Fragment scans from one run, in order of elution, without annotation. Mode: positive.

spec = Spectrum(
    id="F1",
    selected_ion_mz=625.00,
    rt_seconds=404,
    peak_mz=np.array([112.1126, 123.0809, 135.0808, 242.1911, 246.1466, 248.1426, 254.1904, 256.2064, 258.2220, 266.1912, 268.2063, 270.2216, 272.2377, 284.2376, 303.1578, 407.1122, 447.2932, 448.2966, 459.2354, 460.2400, 573.2675, 574.2709]),
    height=np.array([10, 5, 7, 7, 14, 5, 7, 6, 6, 10, 21, 9, 23, 13, 7, 5, 100, 22, 48, 13, 20, 6])
)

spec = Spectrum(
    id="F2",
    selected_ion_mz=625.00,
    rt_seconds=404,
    peak_mz=np.array([112.1124, 135.0806, 210.1490, 242.1903, 246.1467, 248.1440, 254.1913, 256.2065, 258.2213, 266.1909, 268.2063, 270.2221, 272.2378, 284.2373, 287.1741, 303.1580, 331.2364, 447.2931, 448.2969, 459.2358, 460.2394, 573.2681]),
    height=np.array([9, 7, 5, 6, 7, 6, 7, 6, 6, 11, 24, 11, 24, 13, 6, 7, 11, 100, 21, 42, 10, 8])
)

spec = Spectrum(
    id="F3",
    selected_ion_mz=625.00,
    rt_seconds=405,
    peak_mz=np.array([91.0545, 112.1122, 135.0807, 210.1491, 254.1919, 256.2059, 258.2219, 266.1910, 268.2063, 269.2100, 270.2218, 272.2378, 273.2414, 284.2374, 286.2534, 287.1729, 303.1570, 331.2360, 447.2931, 448.2969, 459.2355, 460.2399]),
    height=np.array([5, 9, 8, 8, 6, 8, 6, 12, 25, 5, 10, 27, 5, 16, 6, 17, 6, 18, 100, 22, 29, 7])
)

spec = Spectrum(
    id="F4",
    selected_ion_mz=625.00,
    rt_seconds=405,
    peak_mz=np.array([91.0547, 112.1123, 128.0665, 135.0812, 210.1491, 254.1910, 256.2064, 258.2216, 266.1913, 268.2068, 270.2219, 272.2379, 273.2415, 284.2381, 286.2534, 287.1737, 288.1770, 327.1711, 331.2364, 447.2932, 448.2966, 459.2367]),
    height=np.array([5, 10, 6, 9, 9, 8, 7, 6, 11, 22, 10, 30, 5, 17, 8, 41, 7, 5, 22, 100, 21, 16])
)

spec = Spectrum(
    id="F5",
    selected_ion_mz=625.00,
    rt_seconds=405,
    peak_mz=np.array([91.0551, 112.1125, 123.0814, 135.0809, 210.1489, 254.1906, 256.2060, 258.2219, 266.1906, 268.2065, 270.2220, 272.2379, 273.2405, 284.2378, 286.2525, 287.1736, 288.1772, 327.1692, 331.2355, 447.2931, 448.2967, 459.2355]),
    height=np.array([6, 10, 5, 9, 8, 9, 7, 6, 10, 16, 11, 32, 6, 17, 9, 67, 12, 6, 19, 100, 22, 8])
)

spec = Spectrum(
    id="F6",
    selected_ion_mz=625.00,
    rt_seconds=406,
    peak_mz=np.array([91.0544, 101.0352, 112.1125, 135.0811, 242.1908, 254.1913, 256.2060, 258.2222, 266.1908, 268.2065, 270.2221, 272.2379, 273.2406, 284.2376, 286.2529, 287.1737, 288.1772, 327.1694, 331.2358, 353.2295, 447.2932, 448.2965]),
    height=np.array([7, 6, 10, 8, 8, 12, 8, 6, 10, 12, 12, 32, 6, 19, 10, 90, 16, 6, 11, 6, 100, 22])
)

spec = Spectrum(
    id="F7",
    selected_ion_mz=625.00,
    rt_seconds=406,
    peak_mz=np.array([91.0545, 112.1123, 123.0809, 135.0809, 242.1911, 254.1909, 256.2064, 258.2216, 266.1908, 268.2067, 270.2215, 272.2377, 273.2415, 284.2377, 286.2530, 287.1736, 288.1767, 289.1870, 353.2291, 409.2228, 447.2930, 448.2964]),
    height=np.array([9, 11, 7, 9, 12, 15, 8, 7, 13, 13, 13, 38, 8, 25, 12, 93, 16, 9, 10, 7, 100, 21])
)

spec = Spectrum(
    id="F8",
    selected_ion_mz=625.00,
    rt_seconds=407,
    peak_mz=np.array([91.0545, 112.1124, 123.0806, 135.0806, 242.1908, 254.1910, 256.2061, 258.2218, 265.1081, 266.1915, 268.2065, 270.2214, 272.2377, 284.2378, 286.2534, 287.1739, 288.1773, 289.1879, 353.2298, 447.2933, 448.2962, 511.1583]),
    height=np.array([11, 14, 9, 13, 16, 19, 9, 9, 12, 13, 15, 14, 47, 33, 13, 75, 13, 11, 12, 100, 22, 22])
)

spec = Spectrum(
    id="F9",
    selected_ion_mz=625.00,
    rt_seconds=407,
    peak_mz=np.array([91.0542, 112.1126, 135.0809, 149.0241, 207.0658, 242.1910, 254.1910, 256.2063, 265.1083, 266.1910, 268.2066, 270.2220, 272.2380, 273.2407, 284.2378, 286.2524, 287.1733, 447.2932, 448.2957, 511.1579, 512.1609, 515.2619]),
    height=np.array([11, 17, 15, 16, 13, 17, 22, 10, 27, 14, 17, 15, 56, 11, 39, 12, 41, 100, 20, 62, 15, 12])
)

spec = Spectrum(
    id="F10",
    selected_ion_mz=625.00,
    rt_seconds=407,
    peak_mz=np.array([91.0547, 112.1124, 123.0809, 135.0811, 149.0241, 207.0662, 242.1903, 254.1907, 265.1079, 266.1909, 268.2068, 270.2222, 272.2378, 273.2409, 284.2380, 287.1734, 329.1364, 447.2932, 448.2976, 511.1584, 512.1617, 515.2612]),
    height=np.array([10, 14, 9, 16, 23, 17, 13, 19, 42, 12, 14, 13, 49, 10, 33, 15, 10, 76, 16, 100, 26, 14])
)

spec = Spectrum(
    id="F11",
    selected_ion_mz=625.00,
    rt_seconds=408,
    peak_mz=np.array([112.1121, 135.0809, 149.0238, 166.1232, 207.0656, 242.1905, 254.1910, 258.2227, 265.1082, 266.1909, 268.2065, 270.2224, 272.2379, 284.2378, 329.1369, 423.1896, 447.2932, 448.2973, 511.1581, 512.1617, 515.2590, 531.2586]),
    height=np.array([11, 15, 23, 7, 16, 7, 14, 8, 40, 9, 9, 10, 40, 22, 10, 8, 47, 10, 100, 25, 11, 9])
)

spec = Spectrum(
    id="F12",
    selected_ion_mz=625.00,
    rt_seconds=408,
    peak_mz=np.array([112.1125, 135.0809, 149.0239, 166.1229, 207.0660, 254.1912, 265.1078, 266.1913, 268.2060, 269.0927, 270.2223, 272.2380, 273.2405, 284.2382, 329.1365, 423.1909, 447.2929, 448.2966, 511.1578, 512.1611, 515.2628, 531.2573]),
    height=np.array([12, 15, 23, 8, 16, 16, 40, 11, 9, 8, 10, 41, 8, 22, 12, 7, 38, 8, 100, 26, 8, 11])
)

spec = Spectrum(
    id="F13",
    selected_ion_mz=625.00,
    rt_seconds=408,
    peak_mz=np.array([112.1125, 135.0808, 149.0238, 207.0653, 254.1907, 256.2062, 258.2218, 265.1079, 266.1908, 268.2062, 269.0925, 270.2224, 272.2380, 273.2410, 284.2379, 329.1366, 447.2923, 491.3187, 511.1581, 512.1616, 531.2563, 560.2512]),
    height=np.array([14, 16, 23, 18, 25, 11, 10, 40, 13, 11, 14, 12, 51, 10, 27, 15, 35, 8, 100, 25, 12, 10])
)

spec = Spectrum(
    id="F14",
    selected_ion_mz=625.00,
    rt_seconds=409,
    peak_mz=np.array([112.1123, 135.0808, 149.0239, 207.0652, 254.1909, 256.2061, 258.2214, 265.1079, 266.1907, 268.2057, 269.0926, 270.2227, 272.2378, 273.2419, 277.1430, 284.2378, 329.1365, 447.2926, 511.1583, 512.1619, 531.2571, 560.2531]),
    height=np.array([20, 20, 25, 23, 36, 18, 12, 39, 16, 16, 18, 16, 64, 13, 13, 37, 21, 36, 100, 24, 18, 16])
)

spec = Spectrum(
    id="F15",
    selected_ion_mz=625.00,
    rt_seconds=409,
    peak_mz=np.array([112.1125, 135.0811, 149.0241, 207.0660, 254.1906, 256.2064, 258.2217, 265.1078, 266.1909, 268.2063, 269.0925, 270.2221, 272.2377, 273.2415, 277.1419, 282.2219, 284.2379, 329.1362, 447.2921, 511.1578, 512.1614, 531.2570]),
    height=np.array([25, 23, 26, 29, 41, 24, 16, 38, 17, 19, 15, 16, 69, 14, 21, 15, 43, 22, 32, 100, 26, 18])
)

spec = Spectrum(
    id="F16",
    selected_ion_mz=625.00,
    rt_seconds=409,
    peak_mz=np.array([112.1127, 135.0813, 149.0238, 195.1389, 207.0659, 254.1910, 256.2065, 258.2221, 265.1082, 266.1908, 268.2063, 270.2215, 272.2379, 277.1422, 284.2385, 329.1372, 447.2926, 511.1583, 512.1620, 515.2597, 519.2772, 531.2574]),
    height=np.array([20, 19, 25, 15, 26, 32, 20, 14, 35, 14, 18, 14, 56, 29, 40, 16, 24, 100, 25, 16, 15, 15])
)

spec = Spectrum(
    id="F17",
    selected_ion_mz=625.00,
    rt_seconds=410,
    peak_mz=np.array([112.1124, 135.0810, 149.0236, 195.1388, 207.0653, 254.1914, 256.2065, 258.2219, 265.1083, 266.1905, 268.2063, 270.2224, 272.2380, 277.1426, 280.2065, 284.2379, 447.2927, 511.1584, 512.1619, 515.2610, 519.2773, 531.2557]),
    height=np.array([21, 15, 23, 14, 28, 28, 17, 11, 35, 12, 16, 13, 46, 23, 11, 33, 17, 100, 25, 17, 13, 12])
)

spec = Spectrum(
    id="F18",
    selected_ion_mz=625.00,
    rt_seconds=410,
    peak_mz=np.array([112.1123, 135.0810, 149.0239, 201.0469, 207.0660, 254.1911, 256.2065, 265.1075, 266.1902, 268.2068, 270.2216, 272.2377, 277.1420, 279.0936, 284.2379, 355.1534, 447.2922, 491.3191, 511.1581, 512.1620, 515.2617, 519.2769]),
    height=np.array([20, 13, 25, 11, 30, 31, 14, 33, 14, 17, 14, 50, 16, 11, 36, 14, 17, 10, 100, 25, 27, 11])
)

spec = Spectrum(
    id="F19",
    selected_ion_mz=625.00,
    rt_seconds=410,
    peak_mz=np.array([112.1125, 135.0811, 149.0237, 201.0471, 207.0656, 254.1907, 256.2058, 265.1075, 266.1904, 268.2065, 270.2215, 272.2374, 279.0936, 284.2376, 349.1373, 355.1526, 423.3628, 447.2913, 491.3187, 511.1581, 512.1619, 515.2612]),
    height=np.array([20, 14, 24, 16, 27, 36, 13, 31, 17, 18, 16, 52, 15, 38, 13, 17, 15, 14, 11, 100, 23, 33])
)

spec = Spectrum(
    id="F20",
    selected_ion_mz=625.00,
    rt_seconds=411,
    peak_mz=np.array([112.1128, 135.0816, 149.0240, 201.0469, 207.0660, 254.1909, 256.2060, 265.1080, 266.1907, 268.2066, 270.2229, 272.2380, 279.0940, 284.2379, 349.1366, 355.1526, 423.3623, 447.2913, 511.1583, 512.1620, 515.2617, 581.3837]),
    height=np.array([26, 17, 23, 24, 31, 45, 18, 32, 28, 22, 21, 76, 25, 51, 16, 19, 51, 18, 100, 25, 50, 16])
)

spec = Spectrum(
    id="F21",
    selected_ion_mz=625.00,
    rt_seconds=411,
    peak_mz=np.array([112.1124, 135.0811, 149.0241, 201.0468, 207.0657, 254.1910, 256.2068, 265.1072, 266.1907, 268.2065, 270.2221, 272.2380, 279.0948, 284.2377, 423.3625, 424.3659, 511.1592, 512.1620, 515.2620, 516.2665, 531.2550, 581.3837]),
    height=np.array([32, 22, 28, 34, 34, 51, 28, 31, 35, 30, 26, 100, 33, 72, 91, 28, 100, 24, 77, 22, 22, 27])
)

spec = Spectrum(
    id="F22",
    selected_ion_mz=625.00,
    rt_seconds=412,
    peak_mz=np.array([112.1124, 135.0813, 149.0233, 201.0470, 207.0659, 242.1906, 254.1907, 256.2059, 265.1082, 266.1909, 268.2066, 270.2222, 272.2378, 274.2735, 279.0942, 284.2378, 423.3619, 511.1578, 515.2620, 516.2650, 531.2517, 581.3832]),
    height=np.array([31, 23, 32, 31, 38, 24, 40, 29, 33, 31, 29, 25, 100, 63, 27, 69, 81, 89, 98, 28, 27, 24])
)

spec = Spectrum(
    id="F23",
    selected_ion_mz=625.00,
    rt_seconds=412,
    peak_mz=np.array([112.1128, 149.0241, 201.0475, 207.0660, 242.1910, 254.1913, 256.2057, 265.1082, 266.1906, 268.2063, 270.2220, 272.2381, 274.2744, 275.2776, 284.2380, 286.2526, 423.3622, 453.1158, 511.1581, 512.1625, 515.2624, 516.2654]),
    height=np.array([23, 41, 17, 39, 20, 24, 22, 27, 19, 17, 18, 66, 100, 17, 47, 19, 34, 28, 70, 18, 82, 22])
)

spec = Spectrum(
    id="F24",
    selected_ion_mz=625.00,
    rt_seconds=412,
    peak_mz=np.array([112.1125, 149.0239, 189.0551, 207.0661, 254.1915, 265.1079, 268.2062, 272.2382, 274.2749, 275.2777, 284.2378, 286.2537, 297.0402, 353.2306, 355.0821, 413.1245, 423.3625, 453.1164, 511.1581, 512.1627, 515.2625, 516.2658]),
    height=np.array([13, 56, 16, 39, 15, 24, 12, 46, 100, 17, 30, 15, 25, 13, 22, 15, 12, 51, 48, 12, 53, 15])
)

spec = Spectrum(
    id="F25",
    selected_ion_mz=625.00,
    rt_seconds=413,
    peak_mz=np.array([112.1125, 121.0289, 149.0238, 189.0553, 207.0659, 254.1913, 256.2640, 265.1079, 272.2380, 274.2745, 275.2780, 284.2380, 286.2540, 297.0402, 353.2301, 355.0815, 413.1238, 453.1160, 454.1188, 511.1591, 515.2625, 571.2894]),
    height=np.array([12, 12, 77, 24, 51, 11, 12, 27, 43, 100, 18, 27, 17, 42, 14, 35, 22, 82, 18, 40, 34, 11])
)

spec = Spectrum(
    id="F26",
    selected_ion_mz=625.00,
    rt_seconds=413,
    peak_mz=np.array([112.1124, 121.0286, 149.0235, 189.0552, 207.0657, 254.1906, 265.1075, 272.2375, 274.2741, 275.2772, 284.2376, 286.2528, 297.0398, 353.2297, 355.0814, 413.1235, 423.1894, 453.1152, 454.1187, 511.1577, 515.2614, 571.2892]),
    height=np.array([9, 16, 87, 28, 52, 10, 22, 37, 77, 13, 22, 12, 51, 15, 41, 28, 9, 100, 22, 24, 17, 11])
)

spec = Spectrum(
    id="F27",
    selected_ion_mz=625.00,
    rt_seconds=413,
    peak_mz=np.array([112.1126, 121.0290, 149.0237, 189.0551, 207.0658, 254.1911, 265.1082, 272.2380, 274.2745, 275.2780, 284.2379, 286.2532, 297.0400, 298.0440, 353.2299, 355.0821, 413.1241, 423.1904, 453.1159, 454.1191, 511.1590, 571.2901]),
    height=np.array([9, 17, 90, 28, 53, 9, 19, 35, 49, 9, 21, 11, 53, 9, 15, 44, 28, 18, 100, 23, 13, 9])
)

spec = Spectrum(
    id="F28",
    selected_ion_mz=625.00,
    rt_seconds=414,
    peak_mz=np.array([112.1122, 121.0287, 149.0235, 189.0551, 207.0658, 254.1911, 265.1078, 272.2379, 274.2743, 284.2376, 286.2534, 297.0399, 298.0428, 353.2298, 355.0814, 356.0855, 413.1239, 423.1902, 453.1159, 454.1192, 475.2318, 511.1580]),
    height=np.array([8, 17, 82, 25, 48, 9, 16, 33, 28, 20, 10, 48, 8, 16, 40, 7, 26, 27, 100, 23, 8, 7])
)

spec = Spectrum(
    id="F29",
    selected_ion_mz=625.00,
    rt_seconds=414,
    peak_mz=np.array([112.1124, 121.0288, 149.0237, 189.0549, 207.0657, 230.2486, 236.1437, 254.1913, 265.1075, 272.2380, 274.2726, 284.2375, 286.2531, 297.0399, 353.2298, 355.0818, 413.1236, 423.1897, 451.2324, 453.1158, 454.1194, 475.2325]),
    height=np.array([11, 17, 85, 23, 52, 13, 12, 12, 18, 41, 19, 26, 12, 46, 19, 41, 26, 36, 16, 100, 22, 13])
)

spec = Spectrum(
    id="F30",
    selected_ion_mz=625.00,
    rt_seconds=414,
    peak_mz=np.array([121.0286, 149.0240, 189.0555, 207.0660, 230.2489, 236.1439, 254.1909, 265.1081, 272.2380, 284.2380, 286.2532, 297.0399, 353.2301, 355.0823, 413.1245, 423.1906, 451.2325, 453.1164, 454.1196, 475.2317, 511.1592, 587.2838]),
    height=np.array([19, 91, 24, 57, 19, 24, 21, 20, 60, 42, 21, 44, 28, 36, 28, 44, 29, 100, 21, 20, 19, 17])
)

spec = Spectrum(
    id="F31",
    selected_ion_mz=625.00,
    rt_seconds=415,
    peak_mz=np.array([112.1125, 149.0240, 189.0558, 207.0663, 236.1440, 254.1913, 265.1088, 272.2383, 282.2222, 284.2377, 286.2538, 297.0401, 327.1429, 353.2301, 355.0820, 423.1903, 451.2320, 453.1165, 475.2310, 511.1589, 571.2885, 587.2835]),
    height=np.array([25, 99, 25, 65, 35, 45, 27, 90, 25, 60, 40, 41, 24, 39, 36, 37, 36, 100, 28, 46, 24, 34])
)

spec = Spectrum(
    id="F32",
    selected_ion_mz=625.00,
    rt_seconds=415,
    peak_mz=np.array([112.1121, 149.0237, 207.0659, 236.1441, 254.1907, 265.1077, 268.2062, 272.2376, 284.2379, 286.2528, 297.0400, 305.1721, 327.1421, 353.2299, 355.0814, 413.1244, 451.2308, 453.1159, 475.2314, 511.1579, 571.2883, 587.2831]),
    height=np.array([26, 91, 58, 26, 41, 26, 25, 79, 62, 41, 37, 24, 41, 35, 33, 23, 24, 100, 22, 40, 22, 34])
)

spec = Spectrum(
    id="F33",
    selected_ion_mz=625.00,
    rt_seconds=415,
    peak_mz=np.array([112.1124, 121.0289, 149.0238, 189.0553, 207.0657, 254.1908, 256.2061, 265.1082, 268.2070, 272.2376, 284.2374, 286.2531, 297.0395, 305.1727, 327.1422, 353.2303, 355.0817, 413.1236, 453.1161, 454.1193, 511.1581, 587.2824]),
    height=np.array([17, 17, 86, 22, 48, 30, 16, 19, 21, 56, 45, 29, 37, 23, 43, 23, 33, 21, 100, 22, 21, 23])
)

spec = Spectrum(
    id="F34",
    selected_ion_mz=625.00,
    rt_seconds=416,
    peak_mz=np.array([112.1126, 121.0288, 149.0238, 189.0552, 207.0657, 254.1909, 256.2068, 265.1080, 268.2068, 272.2379, 274.2541, 284.2377, 286.2538, 297.0406, 305.1726, 327.1421, 353.2298, 355.0820, 413.1238, 453.1161, 454.1191, 587.2823]),
    height=np.array([15, 15, 81, 19, 42, 22, 17, 15, 17, 47, 12, 35, 22, 38, 21, 34, 14, 32, 20, 100, 22, 16])
)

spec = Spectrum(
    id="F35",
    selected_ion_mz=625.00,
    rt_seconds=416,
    peak_mz=np.array([112.1127, 121.0291, 149.0239, 189.0557, 207.0660, 254.1911, 256.2068, 258.2225, 265.1082, 268.2063, 272.2381, 274.2548, 284.2377, 286.2540, 297.0405, 305.1732, 327.1426, 355.0825, 413.1242, 453.1164, 454.1189, 587.2831]),
    height=np.array([15, 15, 79, 20, 40, 21, 20, 14, 15, 18, 47, 12, 38, 22, 36, 24, 27, 31, 20, 100, 22, 14])
)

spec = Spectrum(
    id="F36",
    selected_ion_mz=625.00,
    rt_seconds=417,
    peak_mz=np.array([112.1128, 121.0289, 135.0812, 149.0238, 189.0557, 207.0661, 254.1905, 256.2063, 258.2231, 265.1086, 268.2070, 270.2231, 272.2381, 284.2383, 286.2531, 297.0403, 305.1733, 327.1428, 355.0821, 413.1243, 453.1159, 454.1191]),
    height=np.array([23, 16, 15, 80, 18, 43, 24, 22, 21, 17, 23, 15, 60, 51, 29, 38, 33, 21, 30, 21, 100, 22])
)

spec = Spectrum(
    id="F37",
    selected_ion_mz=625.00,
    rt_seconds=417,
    peak_mz=np.array([112.1125, 123.0810, 135.0809, 149.0238, 189.0560, 207.0659, 254.1913, 256.2065, 258.2223, 263.1631, 268.2063, 270.2221, 272.2380, 280.2068, 284.2376, 286.2534, 297.0401, 305.1729, 355.0819, 413.1236, 453.1161, 454.1187]),
    height=np.array([27, 18, 24, 85, 18, 47, 29, 26, 27, 19, 25, 20, 76, 20, 65, 46, 34, 39, 31, 20, 100, 19])
)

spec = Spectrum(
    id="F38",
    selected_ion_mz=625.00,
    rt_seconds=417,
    peak_mz=np.array([112.1121, 135.0808, 149.0235, 189.0555, 207.0658, 236.1436, 254.1913, 256.2068, 258.2213, 266.1899, 268.2071, 270.2224, 272.2374, 284.2375, 286.2535, 297.0401, 305.1733, 355.0817, 413.1245, 453.1159, 454.1195, 571.2870]),
    height=np.array([31, 25, 95, 21, 47, 22, 32, 24, 27, 23, 30, 23, 88, 74, 73, 36, 42, 34, 24, 100, 22, 21])
)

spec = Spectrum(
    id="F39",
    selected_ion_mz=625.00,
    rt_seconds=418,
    peak_mz=np.array([100.1126, 112.1128, 135.0809, 143.1180, 149.0237, 207.0664, 225.1971, 236.1443, 254.1911, 258.2225, 266.1906, 268.2061, 270.2220, 272.2380, 284.2376, 286.2536, 297.0403, 305.1721, 355.0825, 413.1245, 453.1163, 571.2889]),
    height=np.array([38, 30, 28, 28, 92, 51, 78, 22, 29, 28, 24, 34, 24, 89, 79, 86, 38, 37, 31, 22, 100, 30])
)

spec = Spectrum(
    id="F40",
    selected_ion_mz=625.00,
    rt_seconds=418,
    peak_mz=np.array([83.0858, 100.1124, 112.1128, 135.0813, 143.1182, 149.0240, 207.0659, 222.1288, 225.1969, 226.1998, 254.1906, 258.2224, 266.1908, 268.2062, 270.2220, 272.2377, 284.2380, 286.2535, 297.0396, 305.1732, 453.1162, 571.2892]),
    height=np.array([16, 48, 13, 13, 35, 32, 18, 11, 100, 15, 14, 13, 11, 19, 11, 41, 35, 43, 11, 18, 35, 14])
)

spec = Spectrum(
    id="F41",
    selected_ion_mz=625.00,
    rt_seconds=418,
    peak_mz=np.array([83.0859, 100.1124, 112.1121, 135.0810, 143.1181, 149.0236, 207.0669, 222.1277, 225.1966, 226.2000, 247.1781, 254.1911, 258.2219, 266.1909, 268.2065, 272.2377, 282.2220, 284.2378, 286.2532, 305.1721, 453.1162, 571.2875]),
    height=np.array([15, 46, 6, 7, 33, 9, 6, 7, 100, 15, 7, 8, 6, 7, 12, 21, 6, 18, 18, 7, 10, 7])
)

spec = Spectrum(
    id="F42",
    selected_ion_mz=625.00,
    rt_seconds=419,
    peak_mz=np.array([61.0400, 83.0861, 84.0827, 100.1125, 112.1128, 135.0806, 143.1186, 149.0240, 222.1279, 225.1971, 226.2000, 247.1784, 254.1905, 266.1905, 268.2066, 270.2225, 272.2382, 284.2382, 286.2538, 305.1736, 358.1640, 571.2889]),
    height=np.array([4, 15, 6, 45, 5, 5, 35, 4, 7, 100, 16, 8, 7, 5, 12, 5, 16, 14, 12, 5, 5, 7])
)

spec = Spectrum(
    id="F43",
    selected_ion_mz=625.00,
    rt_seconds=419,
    peak_mz=np.array([61.0400, 83.0860, 84.0822, 100.1125, 112.1125, 135.0809, 143.1183, 222.1282, 225.1969, 226.1999, 247.1783, 254.1906, 266.1907, 268.2063, 270.2220, 272.2381, 284.2376, 286.2535, 305.1728, 358.1636, 531.2580, 571.2886]),
    height=np.array([4, 15, 5, 45, 4, 7, 34, 6, 100, 16, 8, 7, 5, 13, 4, 14, 12, 10, 4, 5, 4, 7])
)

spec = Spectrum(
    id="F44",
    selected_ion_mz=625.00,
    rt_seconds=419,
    peak_mz=np.array([61.0401, 83.0861, 84.0828, 100.1125, 112.1121, 135.0811, 143.1186, 222.1281, 225.1969, 226.1999, 247.1788, 254.1907, 266.1902, 268.2063, 270.2225, 272.2379, 284.2383, 286.2534, 358.1638, 373.1995, 531.2586, 571.2883]),
    height=np.array([4, 15, 4, 46, 5, 14, 33, 6, 100, 16, 8, 8, 6, 15, 5, 16, 15, 11, 4, 6, 8, 8])
)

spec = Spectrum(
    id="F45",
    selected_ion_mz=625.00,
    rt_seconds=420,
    peak_mz=np.array([83.0858, 100.1124, 107.0497, 112.1125, 135.0810, 143.1183, 222.1277, 225.1967, 226.1997, 247.1784, 254.1904, 266.1904, 268.2065, 270.2213, 272.2379, 280.2059, 284.2379, 286.2533, 305.1735, 373.1989, 531.2579, 571.2894]),
    height=np.array([14, 45, 7, 7, 29, 34, 6, 100, 15, 8, 12, 8, 20, 7, 24, 6, 21, 16, 6, 10, 16, 9])
)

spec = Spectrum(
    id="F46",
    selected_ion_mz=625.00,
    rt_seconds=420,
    peak_mz=np.array([83.0859, 100.1126, 107.0497, 112.1128, 135.0809, 143.1182, 187.0760, 225.1971, 226.1992, 254.1906, 266.1908, 268.2066, 270.2216, 272.2382, 280.2060, 284.2379, 286.2537, 373.2006, 398.1581, 485.1795, 531.2570, 532.2609]),
    height=np.array([16, 45, 14, 14, 62, 34, 20, 100, 14, 22, 16, 32, 13, 42, 12, 37, 31, 18, 13, 11, 38, 12])
)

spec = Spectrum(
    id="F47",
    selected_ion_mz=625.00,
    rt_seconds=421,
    peak_mz=np.array([100.1126, 107.0498, 112.1120, 135.0809, 143.1184, 187.0759, 225.1971, 252.1751, 254.1908, 266.1906, 268.2058, 270.2219, 272.2378, 280.2067, 284.2376, 286.2534, 341.1935, 398.1586, 471.1994, 485.1792, 531.2577, 532.2614]),
    height=np.array([45, 25, 26, 100, 30, 39, 83, 23, 36, 26, 38, 25, 74, 22, 71, 60, 22, 28, 27, 24, 90, 26])
)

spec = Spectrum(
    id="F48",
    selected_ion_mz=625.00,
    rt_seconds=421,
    peak_mz=np.array([112.1124, 135.0811, 187.0758, 225.1968, 252.1749, 254.1909, 263.1627, 266.1903, 268.2069, 270.2217, 272.2386, 274.2547, 280.2056, 282.2213, 284.2380, 286.2533, 305.1746, 341.1933, 398.1580, 471.2002, 531.2570, 532.2615]),
    height=np.array([26, 73, 33, 30, 26, 31, 22, 27, 39, 26, 75, 24, 22, 25, 76, 64, 21, 28, 24, 67, 100, 28])
)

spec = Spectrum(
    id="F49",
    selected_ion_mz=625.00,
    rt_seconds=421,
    peak_mz=np.array([112.1124, 135.0807, 187.0761, 252.1755, 254.1900, 263.1631, 266.1908, 268.2062, 270.2225, 272.2385, 274.2538, 280.2076, 282.2218, 284.2375, 286.2534, 305.1754, 341.1935, 471.1999, 472.2034, 491.2439, 531.2573, 532.2626]),
    height=np.array([25, 45, 19, 30, 29, 26, 25, 34, 23, 65, 20, 22, 29, 66, 70, 27, 21, 94, 22, 33, 100, 27])
)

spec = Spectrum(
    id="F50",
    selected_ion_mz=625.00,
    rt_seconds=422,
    peak_mz=np.array([112.1126, 135.0813, 252.1757, 254.1912, 263.1628, 266.1906, 268.2068, 270.2228, 272.2381, 274.2542, 280.2066, 282.2221, 284.2376, 286.2530, 305.1770, 471.2000, 472.2043, 491.2394, 492.2415, 531.2573, 532.2603, 587.2844]),
    height=np.array([25, 36, 31, 25, 30, 26, 32, 22, 61, 19, 22, 30, 65, 72, 30, 100, 25, 88, 19, 99, 26, 19])
)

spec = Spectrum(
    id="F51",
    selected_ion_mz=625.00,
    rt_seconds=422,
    peak_mz=np.array([112.1125, 116.0705, 135.0812, 252.1760, 254.1905, 263.1622, 266.1911, 268.2065, 270.2351, 272.2377, 280.2059, 282.2215, 284.2378, 286.2531, 305.1775, 333.1678, 400.1733, 471.1998, 491.2377, 492.2408, 531.2574, 532.2617]),
    height=np.array([11, 13, 16, 13, 12, 14, 14, 14, 24, 27, 10, 11, 28, 35, 15, 10, 12, 33, 100, 24, 38, 11])
)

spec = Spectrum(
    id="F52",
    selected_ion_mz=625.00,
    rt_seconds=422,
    peak_mz=np.array([112.1127, 116.0707, 135.0813, 159.0771, 189.0913, 252.1754, 254.1912, 266.1908, 268.2064, 270.2405, 272.2383, 284.2377, 286.2534, 305.1776, 330.2646, 333.1689, 400.1737, 451.2456, 471.2015, 491.2375, 492.2406, 531.2570]),
    height=np.array([6, 12, 12, 7, 6, 6, 6, 9, 8, 20, 14, 14, 17, 7, 9, 8, 15, 6, 10, 100, 24, 15])
)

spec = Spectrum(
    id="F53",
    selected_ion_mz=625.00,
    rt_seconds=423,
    peak_mz=np.array([112.1125, 116.0708, 135.0807, 159.0770, 189.0909, 254.1908, 266.1905, 268.2061, 270.2412, 272.2386, 284.2379, 286.2531, 305.1757, 330.2645, 333.1689, 400.1734, 401.1782, 451.2445, 491.2370, 492.2405, 493.2438, 531.2573]),
    height=np.array([4, 12, 11, 7, 7, 5, 7, 7, 20, 10, 11, 12, 5, 9, 6, 21, 6, 5, 100, 24, 5, 8])
)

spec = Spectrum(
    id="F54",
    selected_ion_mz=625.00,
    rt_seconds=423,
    peak_mz=np.array([112.1124, 116.0709, 135.0811, 159.0778, 189.0915, 254.1910, 266.1905, 268.2067, 270.2411, 272.2386, 284.2383, 286.2539, 330.2643, 333.1687, 400.1737, 401.1780, 451.2470, 491.2374, 492.2408, 493.2446, 507.2131, 531.2582]),
    height=np.array([4, 12, 13, 6, 8, 5, 7, 7, 20, 10, 10, 11, 9, 6, 23, 5, 6, 100, 24, 5, 5, 6])
)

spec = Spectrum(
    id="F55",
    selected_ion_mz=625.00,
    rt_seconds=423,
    peak_mz=np.array([112.1124, 116.0708, 135.0809, 159.0772, 189.0910, 240.2330, 254.1909, 266.1907, 268.2064, 270.2402, 272.2383, 284.2374, 286.2533, 330.2640, 333.1674, 400.1741, 401.1795, 451.2435, 491.2373, 492.2403, 493.2427, 531.2583]),
    height=np.array([6, 11, 15, 6, 9, 14, 7, 9, 8, 20, 13, 12, 13, 8, 5, 26, 6, 6, 100, 24, 6, 8])
)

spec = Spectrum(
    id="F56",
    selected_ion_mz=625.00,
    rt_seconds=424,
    peak_mz=np.array([112.1124, 116.0701, 135.0810, 189.0915, 240.2329, 241.2360, 254.1905, 266.1905, 268.2070, 270.2414, 272.2384, 274.2544, 284.2381, 286.2534, 357.2058, 400.1741, 423.2879, 429.1897, 445.2699, 491.2376, 492.2413, 531.2573]),
    height=np.array([9, 10, 18, 9, 81, 12, 11, 12, 12, 14, 20, 9, 22, 21, 9, 25, 10, 8, 12, 100, 24, 16])
)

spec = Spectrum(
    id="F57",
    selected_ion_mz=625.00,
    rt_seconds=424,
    peak_mz=np.array([112.1120, 135.0811, 240.2329, 241.2360, 248.1446, 254.1905, 266.1904, 268.2055, 270.2297, 272.2375, 274.2539, 282.2223, 284.2379, 286.2536, 298.2534, 400.1739, 423.2873, 429.1900, 445.2695, 491.2382, 492.2427, 531.2576]),
    height=np.array([5, 7, 100, 17, 4, 6, 6, 6, 7, 11, 7, 5, 13, 13, 5, 7, 10, 5, 12, 29, 7, 9])
)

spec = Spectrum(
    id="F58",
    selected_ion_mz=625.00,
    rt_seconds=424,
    peak_mz=np.array([95.0863, 112.1123, 135.0806, 206.0462, 240.2329, 241.2362, 252.1752, 254.1910, 266.1906, 268.2070, 270.2242, 272.2381, 274.2538, 282.2229, 284.2378, 286.2537, 298.2537, 423.2885, 445.2697, 461.2439, 491.2386, 531.2578]),
    height=np.array([3, 4, 3, 3, 100, 17, 3, 4, 4, 4, 4, 7, 5, 3, 9, 9, 3, 9, 9, 3, 9, 5])
)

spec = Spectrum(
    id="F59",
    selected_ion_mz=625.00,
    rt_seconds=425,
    peak_mz=np.array([112.1127, 240.2331, 241.2363, 252.1756, 254.1909, 266.1906, 268.2064, 270.2225, 272.2381, 274.2541, 282.2214, 284.2378, 286.2536, 365.2784, 421.3470, 423.2882, 435.1749, 439.3571, 445.2698, 491.2391, 587.2853, 597.3768]),
    height=np.array([3, 100, 16, 4, 5, 4, 4, 3, 6, 5, 3, 8, 8, 3, 6, 6, 3, 9, 6, 4, 3, 3])
)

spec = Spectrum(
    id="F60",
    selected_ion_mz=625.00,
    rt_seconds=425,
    peak_mz=np.array([95.0861, 240.2330, 241.2364, 252.1752, 254.1912, 266.1908, 268.2072, 272.2375, 274.2537, 284.2379, 286.2530, 421.3470, 422.3504, 423.2868, 435.1749, 439.3577, 440.3610, 490.2330, 587.2845, 597.3783, 598.3829, 615.3900]),
    height=np.array([4, 100, 16, 5, 6, 4, 4, 8, 5, 9, 9, 18, 5, 4, 9, 31, 9, 5, 5, 12, 5, 7])
)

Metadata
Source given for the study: cover crops
Preparation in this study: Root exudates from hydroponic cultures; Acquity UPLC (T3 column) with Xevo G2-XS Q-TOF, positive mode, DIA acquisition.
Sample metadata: method: UPLC T3 column, positive mode, Q-TOF DIA; material: root exudate; setting: hydroponic
Title: CoverCrop RootExudates LCMS/MS DIA
MassIVE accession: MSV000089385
